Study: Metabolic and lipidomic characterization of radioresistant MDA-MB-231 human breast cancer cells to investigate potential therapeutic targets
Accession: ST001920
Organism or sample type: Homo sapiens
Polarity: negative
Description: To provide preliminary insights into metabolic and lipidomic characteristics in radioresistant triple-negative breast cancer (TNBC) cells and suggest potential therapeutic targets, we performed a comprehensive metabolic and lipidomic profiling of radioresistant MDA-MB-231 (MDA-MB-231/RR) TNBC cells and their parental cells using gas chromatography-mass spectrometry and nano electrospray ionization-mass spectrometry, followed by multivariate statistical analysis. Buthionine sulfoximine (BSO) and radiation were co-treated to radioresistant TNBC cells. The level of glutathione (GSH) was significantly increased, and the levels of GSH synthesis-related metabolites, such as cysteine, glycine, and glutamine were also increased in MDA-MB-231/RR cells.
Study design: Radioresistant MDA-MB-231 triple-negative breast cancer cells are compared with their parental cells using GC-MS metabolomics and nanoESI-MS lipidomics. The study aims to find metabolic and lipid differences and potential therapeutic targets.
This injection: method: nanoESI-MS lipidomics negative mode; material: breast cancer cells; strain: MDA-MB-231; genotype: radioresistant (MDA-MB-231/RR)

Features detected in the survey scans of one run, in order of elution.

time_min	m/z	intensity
1.19	830.6	3.2e3
1.19	644.2	3.1e3
1.19	637.9	3.0e3
1.19	638.0	3.0e3
1.19	783.8	7.5e3
1.19	1065.5	6.7e3
1.19	757.7	6.5e3
1.19	632.6	5.8e3
1.19	600.0	5.1e3
1.19	1063.3	4.9e3
1.19	1037.8	4.4e3
1.19	597.1	4.4e3
1.19	605.7	3.8e3
1.19	533.1	3.7e3
1.19	1060.4	3.7e3
1.19	637.1	3.7e3
1.19	864.7	3.1e3
1.19	508.4	3.1e3
1.19	1070.9	3.1e3
1.20	536.3	7.7e3
1.20	809.7	7.6e3
1.20	761.6	7.3e3
1.20	578.0	7.2e3
1.20	534.6	6.9e3
1.20	580.2	6.4e3
1.20	666.3	5.8e3
1.20	631.9	5.7e3
1.20	590.5	5.7e3
1.20	588.7	5.0e3
1.20	1062.1	4.0e3
1.20	1085.6	3.7e3
1.20	1037.3	3.4e3
1.20	861.5	3.2e3
1.20	819.4	3.1e3
1.20	538.1	6.8e3
1.20	509.1	6.5e3
1.20	832.1	5.4e3
1.20	552.3	5.2e3
1.20	551.1	5.0e3
1.20	832.5	4.9e3
1.20	597.5	4.4e3
1.20	626.4	4.0e3
1.20	533.4	3.9e3
1.20	641.0	3.8e3
1.20	1037.6	3.7e3
1.20	1089.9	3.5e3
1.20	1041.7	3.5e3
1.20	1060.7	3.4e3
1.20	638.9	3.3e3
1.20	817.4	3.3e3
1.20	590.9	3.3e3
1.20	569.1	3.2e3
1.20	1090.4	3.2e3
1.20	1059.7	3.1e3
1.20	590.3	6.4e3
1.20	613.0	6.4e3
1.20	535.8	6.1e3
1.20	595.6	4.8e3
1.20	626.1	3.8e3
1.20	747.8	3.5e3
1.20	654.8	3.4e3
1.20	756.3	3.2e3
1.20	657.9	3.1e3
1.20	620.1	3.0e3
1.20	782.4	3.0e3
1.20	759.6	7.9e3
1.20	587.7	6.6e3
1.20	511.0	5.4e3
1.20	591.1	4.8e3
1.20	667.2	4.6e3
1.20	599.0	3.8e3
1.20	575.4	3.4e3
1.20	619.1	3.2e3
1.20	643.0	3.0e3
1.20	509.2	6.7e3
1.20	557.4	5.8e3
1.21	567.0	6.4e3
1.21	578.5	5.8e3
1.21	581.3	5.2e3
1.21	592.4	5.0e3
1.21	404.3	3.4e3
1.21	540.2	3.6e3
1.21	552.6	3.2e3
1.21	587.8	7.2e3
1.21	606.2	5.6e3
1.21	577.2	3.4e3
1.21	569.3	3.3e3
1.21	622.0	3.2e3
1.21	509.8	3.1e3
1.21	551.4	5.2e3
1.21	511.1	5.1e3
1.21	614.7	4.3e3
1.21	634.4	4.1e3
1.21	836.8	3.4e3
1.21	555.1	3.0e3
1.22	596.3	7.4e3
1.22	508.6	4.6e3
1.22	549.1	4.1e3
1.22	635.4	3.5e3
1.22	835.1	3.5e3
1.22	628.2	2.9e3
1.22	567.6	4.4e3
1.22	538.7	4.3e3
1.22	558.3	6.4e3
1.22	805.8	6.3e3
1.22	762.5	3.7e3
1.22	560.2	5.4e3
1.22	600.2	5.0e3
1.22	614.4	4.2e3
1.22	590.7	3.6e3
1.22	1038.8	3.3e3
1.23	613.0	7.5e3
1.23	595.0	6.2e3
1.23	632.2	6.0e3
1.23	576.0	5.8e3
1.23	886.6	5.3e3
1.23	1065.1	5.1e3
1.23	762.2	5.0e3
1.23	550.2	4.8e3
1.23	560.5	4.8e3
1.23	534.1	4.4e3
1.23	508.7	4.0e3
1.23	1038.3	3.7e3
1.23	404.2	3.7e3
1.23	510.2	3.3e3
1.23	719.6	3.2e3
1.23	819.5	3.1e3
1.23	630.3	4.2e3
1.23	577.1	3.8e3
1.23	836.6	3.3e3
1.23	654.6	3.2e3
1.23	628.1	3.1e3
1.23	635.8	3.0e3
1.23	631.0	6.5e3
1.23	617.0	5.6e3
1.23	642.0	4.9e3
1.23	588.9	4.2e3
1.23	577.5	4.0e3
1.23	633.7	3.6e3
1.23	601.0	3.6e3
1.23	1070.5	3.2e3
1.23	1084.4	3.1e3
1.23	638.2	3.0e3
1.23	560.6	5.6e3
1.23	615.3	5.6e3
1.23	1064.7	4.6e3
1.23	510.7	4.1e3
1.23	1038.0	4.0e3
1.23	640.7	3.6e3
1.23	641.3	3.3e3
1.23	598.4	3.3e3
1.24	790.4	5.4e3
1.24	1062.5	3.7e3
1.24	887.6	3.5e3
1.24	748.6	3.3e3
1.24	596.0	7.6e3
1.24	639.9	6.9e3
1.24	579.1	6.6e3
1.24	589.2	5.0e3
1.24	667.2	4.0e3
1.24	1059.9	3.5e3
1.24	569.3	3.5e3
1.24	1040.1	3.4e3
1.24	605.5	3.1e3
1.24	613.3	6.1e3
1.24	630.4	4.4e3
1.24	507.2	3.5e3
1.24	1086.1	3.2e3
1.24	1041.4	3.1e3
1.24	551.8	3.0e3
1.24	538.9	5.8e3
1.25	588.1	7.7e3
1.25	639.7	3.9e3
1.25	623.3	3.6e3
1.25	806.8	8.2e3
1.25	789.5	7.4e3
1.25	809.8	7.2e3
1.25	831.2	7.1e3
1.25	831.6	6.1e3
1.25	835.7	5.3e3
1.25	1068.4	4.6e3
1.25	581.4	4.5e3
1.25	757.2	3.5e3
1.25	648.0	3.2e3
1.25	1059.4	3.0e3
1.25	659.2	2.9e3
1.25	556.8	7.0e3
1.25	592.2	6.4e3
1.25	633.2	6.3e3
1.25	540.3	4.9e3
1.25	511.3	4.9e3
1.25	578.5	4.8e3
1.25	1063.8	4.3e3
1.25	1087.6	3.8e3
1.25	569.2	3.6e3
1.25	1064.1	3.5e3
1.25	782.0	3.3e3
1.25	533.5	3.2e3
1.25	811.9	3.2e3
1.25	591.5	3.0e3
